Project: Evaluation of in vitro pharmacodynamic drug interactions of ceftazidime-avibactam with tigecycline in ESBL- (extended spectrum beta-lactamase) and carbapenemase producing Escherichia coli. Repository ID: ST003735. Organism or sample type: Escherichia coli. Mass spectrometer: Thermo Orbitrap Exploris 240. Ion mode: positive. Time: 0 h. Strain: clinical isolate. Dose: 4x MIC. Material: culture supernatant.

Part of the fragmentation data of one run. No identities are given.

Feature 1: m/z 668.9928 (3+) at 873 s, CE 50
strong (>30%): 228.4090
medium (5-30%): 201.3851 228.4393 260.2045 378.1016 647.6597 647.9978 824.8737 860.5686

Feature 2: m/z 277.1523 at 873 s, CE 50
strong (>30%): 84.0806 85.0839
weak (<5%): 56.0494 57.0527 84.0444 101.1072 102.1108 129.1020 130.1058 260.1325

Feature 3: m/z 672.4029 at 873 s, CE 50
strong (>30%): 228.4176
medium (5-30%): 108.1633 148.5280 481.9204

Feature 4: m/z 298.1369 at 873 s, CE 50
strong (>30%): 149.1554 151.0837 170.0424 298.1397

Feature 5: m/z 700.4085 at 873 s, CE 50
strong (>30%): 84.0809 86.0602 202.1253 304.1608 642.8227

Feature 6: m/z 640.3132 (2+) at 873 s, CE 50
strong (>30%): 228.4064 228.4383
medium (5-30%): 143.3895 149.7166 257.2788 397.1959 582.8034 640.3135

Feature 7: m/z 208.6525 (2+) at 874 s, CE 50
strong (>30%): 70.0650 84.0806
medium (5-30%): 60.0557 67.0541 69.0698 85.0646 86.0963 98.0605 112.0868 129.1023 130.0862 157.1085 174.1351 183.1497 228.4172 242.1974
weak (<5%): 53.0973 56.0493 65.0602 71.3300 73.6165 80.1143 82.6873 84.0444 112.8417 115.0867 138.1282 140.0821 147.1130 181.0978 225.1710 226.4466 270.1929

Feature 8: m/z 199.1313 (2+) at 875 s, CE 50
strong (>30%): 84.0807 110.0710 156.0768
medium (5-30%): 51.1450 56.0495 70.0285 85.0393 86.0960 92.3712 95.0607 116.0344 228.4075 320.5434
weak (<5%): 67.0541 81.2523 85.7993 141.8017 385.8336

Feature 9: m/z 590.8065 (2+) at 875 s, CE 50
strong (>30%): 193.0458 228.4176 331.1789 429.0995 453.8357 522.7975 937.4543 945.7727 976.9045 1163.0349

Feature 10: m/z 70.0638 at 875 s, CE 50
strong (>30%): 70.0650
weak (<5%): 43.0541 68.0493

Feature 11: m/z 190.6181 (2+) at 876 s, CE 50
strong (>30%): 84.0807 110.0711 156.0765 228.4177
medium (5-30%): 56.0494 86.0962
weak (<5%): 64.6222 65.2644 75.7463 128.9707 181.7776 182.9011

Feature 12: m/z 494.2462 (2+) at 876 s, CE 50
strong (>30%): 228.4235
medium (5-30%): 116.6515 129.1021 170.5961 173.0569 261.9615 309.0608 331.6960 385.5954 432.6391 651.2112 688.8092

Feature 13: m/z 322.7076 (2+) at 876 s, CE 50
strong (>30%): 70.0652 84.0807 86.0962 228.3968 228.4243
medium (5-30%): 72.0809 93.7282 149.0176 265.5189 276.1587 365.5293

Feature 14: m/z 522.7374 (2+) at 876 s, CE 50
strong (>30%): 228.4136 430.1400 670.7493
medium (5-30%): 113.7296

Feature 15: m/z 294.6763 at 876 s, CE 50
strong (>30%): 84.0809
medium (5-30%): 76.0212 166.9959 197.1045

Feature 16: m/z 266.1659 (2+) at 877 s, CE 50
strong (>30%): 70.0649 84.0807 228.4049
medium (5-30%): 60.0556 67.0540 69.0698 86.0964 88.0394 110.0714 112.0870 129.1023 130.0860 157.1088 183.1480 225.1695 228.4371 242.1985 249.1340
weak (<5%): 71.0753 75.8406 77.3189 101.2256 110.5249 119.1878 134.6611 375.8774 479.5670

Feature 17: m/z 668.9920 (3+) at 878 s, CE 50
strong (>30%): 228.4197 316.9779 468.5238 581.8130 647.6501 647.9934 1819.7603

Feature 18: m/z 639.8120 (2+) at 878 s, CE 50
strong (>30%): 171.0764 228.3996 228.4313 582.3011 639.8135
medium (5-30%): 172.9251 222.0163 256.2690 463.6599 884.3849 950.4567

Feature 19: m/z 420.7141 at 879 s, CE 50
strong (>30%): 70.0652 72.0805 110.0709 180.0065 300.9090

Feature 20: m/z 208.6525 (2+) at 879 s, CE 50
strong (>30%): 70.0650 84.0808 228.4306
medium (5-30%): 60.0445 62.1338 62.7282 83.1893 84.0444 98.8658 112.0868 118.3980 130.0859 157.1088 171.8817 228.4002 229.8259

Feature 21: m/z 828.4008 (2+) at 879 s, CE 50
strong (>30%): 171.0768 228.4045 228.4354 388.2213 560.8491 756.8740 1240.5911 1241.5880
medium (5-30%): 786.3297

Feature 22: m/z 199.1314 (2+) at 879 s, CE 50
strong (>30%): 84.0806 86.0964 228.4173
medium (5-30%): 70.0288 72.0807 82.0646 84.0756 110.0720 116.0348 148.0346 156.0771 345.6662 363.3889

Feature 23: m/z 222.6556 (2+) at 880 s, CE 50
strong (>30%): 70.0649 228.4071
medium (5-30%): 60.0555 69.5610 96.4905 228.4364

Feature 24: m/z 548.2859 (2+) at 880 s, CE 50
strong (>30%): 228.3985 228.4310
medium (5-30%): 115.5526 121.8898 144.5238 381.9931 456.9193 548.2930

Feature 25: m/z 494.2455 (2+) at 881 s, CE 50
strong (>30%): 129.1024 228.3961 228.4283
medium (5-30%): 104.9919 130.8033 145.0606 173.0549 175.1189 217.7947 246.3009 331.2096 372.7002 744.3953

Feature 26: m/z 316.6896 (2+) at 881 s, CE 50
strong (>30%): 84.0808
medium (5-30%): 70.0650 74.0602 86.0965 96.3997 129.1025 130.0861 140.2757 223.1173 228.4286 241.1299 274.0834

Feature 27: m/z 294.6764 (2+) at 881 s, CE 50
strong (>30%): 84.0807 228.4262
medium (5-30%): 69.5452 69.9686 70.0649 76.3796 86.0966 87.1703 97.0359 136.5945 143.8624 502.2072

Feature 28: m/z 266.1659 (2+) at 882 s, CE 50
strong (>30%): 70.0651 84.0806
medium (5-30%): 60.0557 61.1424 64.3651 65.6241 69.0699 78.7348 85.0651 86.0961 89.8013 93.9369 94.3108 98.4636 108.2605 110.0711 112.0869 129.1023 130.0870 157.1079 174.1351 213.9839 225.1707 228.4087 249.1339
weak (<5%): 302.9499

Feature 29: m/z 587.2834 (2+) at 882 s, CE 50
strong (>30%): 228.4091
medium (5-30%): 131.1953 161.8710 169.6605 278.3937 303.1761 587.2848 800.3049

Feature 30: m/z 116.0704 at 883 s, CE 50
strong (>30%): 70.0650
medium (5-30%): 116.0704

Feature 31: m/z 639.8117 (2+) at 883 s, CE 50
strong (>30%): 134.8142 153.8176 171.0763 180.4065 228.4039 394.7350 551.4191 582.2993 639.8135 861.5530

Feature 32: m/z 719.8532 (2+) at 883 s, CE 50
strong (>30%): 228.4101 719.8500
medium (5-30%): 171.0764 183.5648 215.2030 253.7242 276.5220 634.8000 727.1938 1015.9606

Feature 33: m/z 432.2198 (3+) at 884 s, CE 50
strong (>30%): 211.1193 228.4178 432.2217
medium (5-30%): 155.5807 305.5531 1016.1777 1217.2175

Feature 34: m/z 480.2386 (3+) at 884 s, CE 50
strong (>30%): 228.4282
medium (5-30%): 204.5643 228.3972 295.5331 424.2809 1265.2218

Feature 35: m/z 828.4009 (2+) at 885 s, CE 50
strong (>30%): 171.0770 228.3994 228.4308 388.2207 828.4091 1240.5756 1398.7350
medium (5-30%): 210.0673 529.7139 843.1891

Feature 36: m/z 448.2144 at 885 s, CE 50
strong (>30%): 60.0442 70.0652
medium (5-30%): 402.9852 441.2692

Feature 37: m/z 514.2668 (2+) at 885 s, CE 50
strong (>30%): 228.4166
medium (5-30%): 173.9686 228.3547 228.5858 841.8335

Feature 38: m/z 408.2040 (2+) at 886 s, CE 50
strong (>30%): 228.4169
medium (5-30%): 89.3984 127.5902 213.5743 350.1245 478.8618 602.7018 758.4039

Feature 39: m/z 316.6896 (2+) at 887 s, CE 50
strong (>30%): 84.0806 228.4179
medium (5-30%): 70.0284 70.0650 74.0599 86.0963 112.0867 115.0875 129.1024 130.0857 147.1132 223.1207 241.1299 258.1557
weak (<5%): 92.8429 197.1053 199.1079 385.2161 545.7089

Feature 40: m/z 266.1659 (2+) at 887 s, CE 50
strong (>30%): 70.0651 84.0806 110.0716 228.4172
medium (5-30%): 60.0557 86.0963 86.1242 87.7694 105.9809 112.0871 129.1023 130.0867 157.1084 202.7696 225.1723 231.1246 249.1335 315.7056 385.2208 427.4798 516.0698
